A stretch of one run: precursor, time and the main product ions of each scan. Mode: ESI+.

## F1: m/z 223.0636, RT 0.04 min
[81.8856,3945] [84.9170,3970] [191.2122,4343] [209.0130,10000].

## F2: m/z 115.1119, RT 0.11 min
[53.0793,520] [81.0008,889] [90.9484,1840] [91.0582,10000] [92.0576,555] [95.0166,940] [96.9960,2148] [108.9590,629].

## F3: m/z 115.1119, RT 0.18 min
[72.9062,494] [81.0008,872] [90.9483,1278] [91.0576,10000] [92.0576,663] [95.0164,937] [96.9959,2328] [108.9588,600].

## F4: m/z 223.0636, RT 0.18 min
[56.0085,1886] [84.0933,1855] [88.9114,2268] [160.1954,1865] [209.0132,10000].

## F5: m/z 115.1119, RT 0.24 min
[70.8808,414] [81.0009,684] [82.9035,413] [90.9484,1616] [91.0576,10000] [95.0166,811] [96.9957,1486] [106.9235,462] [108.9591,487].

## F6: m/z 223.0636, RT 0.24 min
[91.0581,2939] [167.0562,2354] [203.8517,2247] [208.9604,2407] [209.0134,10000] [213.8859,2120].

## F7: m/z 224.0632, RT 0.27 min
[59.6220,1106] [70.3423,1110] [79.2289,1110] [95.0957,1104] [120.1544,1354] [150.2027,1250] [154.5857,1071] [162.7229,1381] [173.5238,10000] [209.0125,1665].

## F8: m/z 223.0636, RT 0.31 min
[50.9094,5259] [53.0759,4670] [61.9089,4773] [143.9362,5220] [147.1160,5039] [149.0250,4949] [209.0129,10000].

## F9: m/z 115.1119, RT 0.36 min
[50.9613,451] [81.0008,473] [90.9485,1914] [91.0576,10000] [92.0577,754] [93.0373,613] [95.0167,722] [96.9957,1013] [108.9592,439].

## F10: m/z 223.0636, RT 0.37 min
[104.0011,1354] [144.1434,1736] [159.1266,1545] [161.8751,1628] [182.9335,1440] [184.0876,1592] [209.0136,10000].

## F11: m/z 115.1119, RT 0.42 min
[70.1009,483] [81.0008,591] [90.9483,1020] [91.0576,10000] [93.0373,576] [95.0166,1021] [96.9960,2201] [108.9590,634].

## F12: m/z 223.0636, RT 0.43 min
[53.9872,1694] [72.9911,1627] [102.8490,1664] [209.0132,10000].

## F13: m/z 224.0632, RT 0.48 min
[66.0816,8511] [72.9640,9468] [77.0845,9492] [128.9122,9321] [152.8347,10000] [174.8231,9175].

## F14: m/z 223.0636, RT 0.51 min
[66.0566,1777] [84.9604,4158] [90.8641,1927] [151.0223,1943] [173.9284,2090] [209.0134,10000].

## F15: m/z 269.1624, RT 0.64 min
[86.0972,8608] [109.1235,618] [151.0156,10000] [204.0820,590] [210.0889,5503].

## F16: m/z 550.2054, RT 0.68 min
[50.0021,328] [56.8910,321] [63.0736,325] [95.8969,338] [104.1078,7847] [184.0735,10000] [333.6898,347] [357.9516,358] [450.0461,367] [474.9783,380].

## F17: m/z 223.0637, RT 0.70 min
[55.9036,4482] [63.0011,4343] [103.0345,4006] [209.0134,10000].

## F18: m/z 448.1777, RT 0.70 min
[86.0972,369] [122.0715,5093] [125.0007,222] [144.0479,1318] [184.0735,10000] [185.0780,241].

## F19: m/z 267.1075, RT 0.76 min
[81.0455,1064] [82.0484,312] [122.0715,10000] [123.0696,740] [123.0748,3735] [144.0480,1152] [145.0516,934] [146.0438,1641].

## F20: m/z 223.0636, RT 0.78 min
[55.9960,1984] [59.0370,1522] [75.8864,1821] [90.0098,1652] [94.9044,1764] [96.9479,1653] [105.8863,1632] [112.8971,1678] [168.9697,1685] [192.9785,1852] [195.1377,1692] [209.0134,10000].

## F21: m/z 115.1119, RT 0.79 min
[61.9592,442] [81.0008,709] [90.9483,1038] [91.0576,10000] [95.0164,702] [96.9958,2024] [99.9948,473].

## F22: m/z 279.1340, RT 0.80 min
[68.9872,477] [108.0915,582] [114.9435,509] [126.8669,516] [149.0235,10000] [154.0936,569] [190.8368,483] [218.1085,864] [218.1195,4124] [235.1451,671] [244.9573,545] [267.2878,505].

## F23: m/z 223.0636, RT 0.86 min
[56.7714,2013] [58.7713,1964] [60.4849,1846] [61.4520,2118] [87.2886,1775] [91.0580,1954] [111.7458,1801] [149.1432,1921] [164.7575,1868] [173.5254,10000] [181.7443,1960] [205.3417,2260] [209.0131,4519].

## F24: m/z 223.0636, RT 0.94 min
[53.8548,1655] [70.1892,1602] [84.6755,1976] [88.6386,1682] [101.3490,1639] [101.9003,2106] [117.1769,1652] [136.6882,2111] [164.2898,1823] [171.2139,1746] [173.5206,10000] [209.0128,6543].

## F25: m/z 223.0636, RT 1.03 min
[56.0848,2451] [63.0757,2556] [129.1288,2546] [209.0132,10000].

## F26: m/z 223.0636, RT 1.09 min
[68.0467,1692] [101.9062,1674] [107.1166,1909] [135.8978,1831] [162.2112,1763] [185.8424,2050] [209.0133,10000] [210.2278,1854].

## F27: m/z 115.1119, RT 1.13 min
[57.0219,500] [81.0008,961] [90.9484,1294] [91.0582,10000] [95.0164,753] [96.9960,2213] [108.9777,543].

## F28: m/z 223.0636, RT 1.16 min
[52.8901,914] [53.4251,891] [56.4416,857] [59.1767,894] [62.8870,1008] [67.2745,826] [67.3353,982] [78.2325,941] [87.6751,1020] [128.8698,965] [154.6619,876] [173.5237,10000] [195.6196,891] [209.0132,5322].

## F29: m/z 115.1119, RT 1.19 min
[81.0008,1188] [90.9482,873] [91.0582,10000] [92.0574,637] [93.0372,797] [95.0167,734] [96.9959,973] [100.1128,437].

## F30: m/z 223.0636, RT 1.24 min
[53.7830,838] [55.2755,906] [59.2015,779] [73.0906,809] [73.7368,833] [96.7056,909] [118.2994,745] [164.8825,876] [173.5217,10000] [177.3394,953] [209.0133,3926] [218.4975,776].

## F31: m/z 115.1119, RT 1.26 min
[81.0008,748] [86.0740,497] [90.9485,1116] [91.0576,10000] [93.0373,620] [95.0167,2286] [96.9960,2314].

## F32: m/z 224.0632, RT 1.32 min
[54.0051,6255] [75.9260,7725] [79.0558,5859] [93.9078,5405] [120.8832,5107] [123.1456,6201] [131.0372,6118] [156.9449,5283] [174.9451,5957] [209.0133,10000].

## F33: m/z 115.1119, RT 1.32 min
[52.0156,429] [74.9387,409] [81.0008,1073] [90.9483,1046] [91.0583,10000] [92.0579,599] [95.0168,1066] [96.9958,1361] [107.8792,523].

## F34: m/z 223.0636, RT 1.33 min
[63.0013,1627] [84.9603,2043] [91.0582,2048] [162.8369,1656] [209.0131,10000].

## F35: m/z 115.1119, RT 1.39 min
[81.0010,923] [90.9484,1519] [91.0577,10000] [93.0371,530] [95.0168,542] [96.9958,1193].

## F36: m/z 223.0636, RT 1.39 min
[54.3467,1433] [56.8799,1442] [60.4072,1986] [80.3620,1517] [80.8823,1545] [94.3358,2128] [122.5974,2111] [170.7133,2037] [173.5222,10000] [188.3688,1829] [194.0246,1749] [209.0135,7739] [214.3918,1621].

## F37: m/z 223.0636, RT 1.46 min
[55.4350,1857] [57.4074,1813] [95.4346,1906] [101.4166,1943] [102.4910,1729] [112.6247,2163] [154.7766,1787] [173.5204,10000] [190.1242,2288] [209.0133,8774].

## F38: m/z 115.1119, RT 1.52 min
[68.0340,432] [81.0008,614] [90.9484,1595] [91.0582,10000] [95.0168,2021] [95.1180,414] [96.9958,1071] [108.8512,467] [108.9591,880].

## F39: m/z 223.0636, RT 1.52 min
[55.0456,1768] [134.1386,1790] [167.0223,2002] [209.0133,10000].

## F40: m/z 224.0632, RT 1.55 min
[71.0364,6562] [82.0565,8203] [82.0927,7471] [155.9754,8569] [182.8205,6865] [209.0131,10000].

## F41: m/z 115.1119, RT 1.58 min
[81.0008,1080] [90.9486,1910] [91.0577,10000] [93.0373,531] [95.0166,898] [96.9959,920] [108.9593,393].

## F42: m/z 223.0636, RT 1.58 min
[98.0008,2001] [171.9602,2191] [207.8755,1963] [209.0133,10000].

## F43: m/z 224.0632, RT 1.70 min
[52.0460,5342] [53.8941,4775] [72.9043,5444] [88.8802,4883] [209.0136,10000].

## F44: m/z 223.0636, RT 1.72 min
[112.2297,1151] [125.5488,1148] [136.4331,1086] [147.3896,1088] [160.9184,1254] [164.2251,1155] [173.5233,10000] [209.0132,5747].

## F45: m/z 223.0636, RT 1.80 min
[123.1634,1569] [132.8207,1564] [134.8592,1475] [143.9059,1381] [149.0692,1420] [196.2407,1437] [209.0119,10000] [217.1428,1427].

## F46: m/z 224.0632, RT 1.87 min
[51.0709,2062] [60.9247,1962] [65.0873,1796] [97.0866,2123] [103.8917,2656] [177.1136,1885] [209.0134,10000].

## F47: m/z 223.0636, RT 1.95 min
[57.0162,1786] [61.4779,1710] [62.2992,1647] [64.2566,1820] [84.5015,1691] [92.3816,1879] [93.2331,1849] [96.2586,1956] [99.5769,1624] [141.5141,1896] [173.5160,1969] [173.5241,10000] [203.3925,1877] [209.0132,9741].

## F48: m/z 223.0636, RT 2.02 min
[108.8514,1493] [127.1581,1333] [202.8386,1378] [209.0131,10000].

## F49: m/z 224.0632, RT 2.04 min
[63.9651,5532] [91.0583,5332] [104.0626,5850] [209.0125,10000].

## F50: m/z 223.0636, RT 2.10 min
[111.0139,2798] [206.2569,2340] [209.0128,10000] [216.7811,2966].

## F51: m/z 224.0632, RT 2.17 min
[69.0721,4971] [149.8282,4861] [176.8768,4819] [209.0131,10000].

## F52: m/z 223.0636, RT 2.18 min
[91.0578,9478] [118.8640,10000] [204.0538,9585] [213.2309,9937].

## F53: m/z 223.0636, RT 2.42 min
[72.8994,1310] [86.1080,1245] [94.1044,1447] [135.0813,2455] [206.1178,10000] [209.0130,5464].

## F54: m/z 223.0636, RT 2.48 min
[51.7300,1663] [60.0498,1720] [62.7358,1947] [82.5200,1664] [113.7265,1829] [142.6190,1720] [162.2620,1859] [173.5229,10000] [189.8162,1660] [209.0138,9351].

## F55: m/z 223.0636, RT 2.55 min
[50.5131,1534] [57.5887,1489] [58.7901,1611] [60.2184,2112] [89.2545,1604] [106.1755,1719] [120.2959,1705] [166.5623,1843] [173.5201,10000] [174.6424,1816] [209.0134,7158].

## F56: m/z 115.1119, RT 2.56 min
[68.8875,439] [81.0008,911] [90.9452,371] [90.9484,2074] [91.0582,10000] [95.0167,1006] [96.9957,1355] [101.1375,431].

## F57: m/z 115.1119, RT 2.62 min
[81.0008,747] [90.9394,438] [90.9482,1061] [91.0582,10000] [92.0576,702] [95.0167,1658] [96.9927,429] [96.9960,1621] [108.9591,480].

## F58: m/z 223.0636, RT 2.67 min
[86.9072,1434] [136.0629,1599] [192.9652,1653] [209.0132,10000].

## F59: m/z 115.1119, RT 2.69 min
[74.9873,433] [81.0008,683] [90.9483,858] [91.0576,10000] [92.0576,850] [92.0612,494] [93.0371,396] [95.0165,1495] [96.9959,2417] [100.8964,414] [108.9591,555].

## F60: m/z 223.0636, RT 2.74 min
[51.0574,1492] [91.0582,1807] [95.0554,1342] [126.0207,1393] [136.0629,9834] [209.0130,10000].

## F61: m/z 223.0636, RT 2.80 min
[81.8918,2228] [99.0253,2576] [136.0575,2241] [136.0628,10000] [209.0128,4045].

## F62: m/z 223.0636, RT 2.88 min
[69.0602,1771] [71.0724,1559] [91.0582,2188] [130.9023,1870] [209.0135,10000].

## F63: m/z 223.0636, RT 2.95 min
[57.0842,1906] [60.0250,1765] [71.1013,1930] [209.0134,10000].

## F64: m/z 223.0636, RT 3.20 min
[91.0581,10000] [93.9099,8877] [125.0680,7188] [132.9707,6934] [152.9351,7217].

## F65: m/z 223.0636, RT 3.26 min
[52.7456,901] [55.2408,1014] [57.1869,947] [62.1938,833] [63.9095,917] [65.7638,889] [83.3138,811] [91.1338,923] [145.3969,974] [173.5198,10000] [173.5289,1991] [192.5259,781] [209.7341,863] [211.5348,801].

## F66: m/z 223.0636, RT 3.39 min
[62.0700,9395] [128.1166,10000] [134.0526,9814] [135.8639,9668] [205.7569,9722].

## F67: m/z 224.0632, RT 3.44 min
[92.0032,3252] [179.8480,2837] [208.7987,2744] [209.0125,10000] [222.1268,2781].

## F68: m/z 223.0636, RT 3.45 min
[73.0926,7578] [95.8653,7983] [125.0790,7144] [131.9877,10000].

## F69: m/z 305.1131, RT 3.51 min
[116.0685,941] [175.1245,1152] [214.0880,1298] [217.1347,1676] [218.0826,1743] [227.0834,3728] [232.0974,1246] [243.1150,5122] [245.0937,5083] [259.1092,1063] [261.1235,10000] [269.0938,1932] [287.1045,1655] [305.1151,2151].

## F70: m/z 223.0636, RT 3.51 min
[72.9005,7783] [91.0580,10000] [132.1510,9639] [162.9196,8096] [181.8560,8472].

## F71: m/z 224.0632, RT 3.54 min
[59.9938,6855] [82.9904,6704] [91.1221,7544] [177.8379,7656] [209.0130,10000].

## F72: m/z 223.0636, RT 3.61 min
[54.1996,1244] [63.7239,1195] [66.7964,1191] [70.1829,1160] [80.2811,1259] [85.3750,1257] [89.2344,1350] [150.9336,1470] [173.5209,10000] [209.0131,6001].

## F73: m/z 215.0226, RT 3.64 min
[84.9599,10000] [95.0493,3743] [98.9760,495] [102.9709,718] [103.0234,510] [113.0606,527] [115.0076,3486] [127.0077,1866] [133.0182,1661] [145.0183,1803] [161.0136,523] [161.0496,485] [169.1595,452] [184.1405,446].

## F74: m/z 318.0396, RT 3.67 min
[131.9879,2379] [157.9673,875] [159.9831,3120] [172.0189,1548] [175.9768,10000] [187.9782,969] [188.0144,670] [188.9861,831] [193.9886,3140] [199.0066,1815] [200.0130,3379] [205.9885,820] [218.0235,5063] [230.0248,777].

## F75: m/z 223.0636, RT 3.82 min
[79.9376,4287] [101.0815,4458] [209.0131,10000] [220.1061,4231].

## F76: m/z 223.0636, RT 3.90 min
[51.8956,4482] [65.8932,4558] [66.9738,4580] [70.9513,4207] [123.9772,4607] [124.0181,5024] [137.9896,4487] [156.8653,5288] [183.9399,4663] [209.0126,10000].

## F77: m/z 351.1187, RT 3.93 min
[124.8707,549] [127.8747,661] [143.9697,563] [183.2359,756] [188.0720,1196] [226.9586,717] [230.0816,10000] [260.0928,2094] [288.6921,619] [290.1049,1191] [327.7058,629].

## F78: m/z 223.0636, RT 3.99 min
[70.0549,4802] [116.0945,5601] [121.0550,5293] [126.0159,5635] [209.0129,10000].

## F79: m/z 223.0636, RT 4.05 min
[56.9804,6089] [60.9645,5908] [97.9490,6016] [209.0125,10000] [215.2559,7144].

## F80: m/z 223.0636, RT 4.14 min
[60.0685,3633] [97.9626,3999] [188.2346,5015] [209.0120,10000] [215.8606,4609].

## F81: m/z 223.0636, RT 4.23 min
[53.2513,1252] [58.6053,1370] [68.1081,1317] [70.1208,1219] [73.0068,1219] [75.3176,1252] [88.3562,1214] [170.7986,1558] [173.5176,7715] [173.5272,10000] [209.0132,1500].

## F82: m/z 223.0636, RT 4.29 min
[67.0897,4626] [186.2000,4600] [198.1744,4805] [209.0123,10000] [209.1619,4490].

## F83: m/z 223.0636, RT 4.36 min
[51.8943,6177] [73.0293,6245] [193.0147,7778] [209.0135,10000] [212.9604,6113].

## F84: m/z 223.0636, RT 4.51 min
[67.0829,6240] [77.9113,6436] [84.9746,5312] [91.0577,6768] [91.1125,6187] [150.9697,6675] [202.0289,5298] [209.0146,10000].

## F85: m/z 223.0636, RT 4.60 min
[52.3469,1525] [56.6260,1600] [61.7128,1453] [78.2694,1605] [86.7324,1686] [92.9895,1652] [95.9096,1536] [105.3368,1553] [117.7096,1643] [139.9226,1517] [173.5161,2170] [173.5242,10000] [174.7821,1459] [189.5203,1473].

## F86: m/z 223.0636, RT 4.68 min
[54.9497,7285] [145.0600,8438] [158.9576,7959] [184.9704,8232] [192.1062,9336] [205.0318,9355] [209.0132,10000] [218.9411,8545].

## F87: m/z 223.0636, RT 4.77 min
[50.0556,8113] [89.0201,9724] [114.1313,10000] [192.8077,9995] [204.0083,8491] [211.9185,9269].

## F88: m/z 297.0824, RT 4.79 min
[248.9751,1370] [267.0000,2136] [275.9407,1461] [281.0531,1917] [283.0313,10000].

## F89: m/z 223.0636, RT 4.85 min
[63.8965,6782] [151.0678,9253] [208.8132,8179] [209.0130,10000].

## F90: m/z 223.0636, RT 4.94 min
[81.9925,8774] [115.9013,10000] [130.0278,9629] [181.0789,9141] [209.0129,9644].

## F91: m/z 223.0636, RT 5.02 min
[54.5970,540] [62.7709,572] [97.0428,598] [104.6809,715] [124.2880,729] [125.5052,623] [128.3948,665] [138.7336,698] [142.8581,703] [168.1977,587] [173.5227,10000].

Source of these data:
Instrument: Thermo Fusion
Material: metabolite standards
Run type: standard
Data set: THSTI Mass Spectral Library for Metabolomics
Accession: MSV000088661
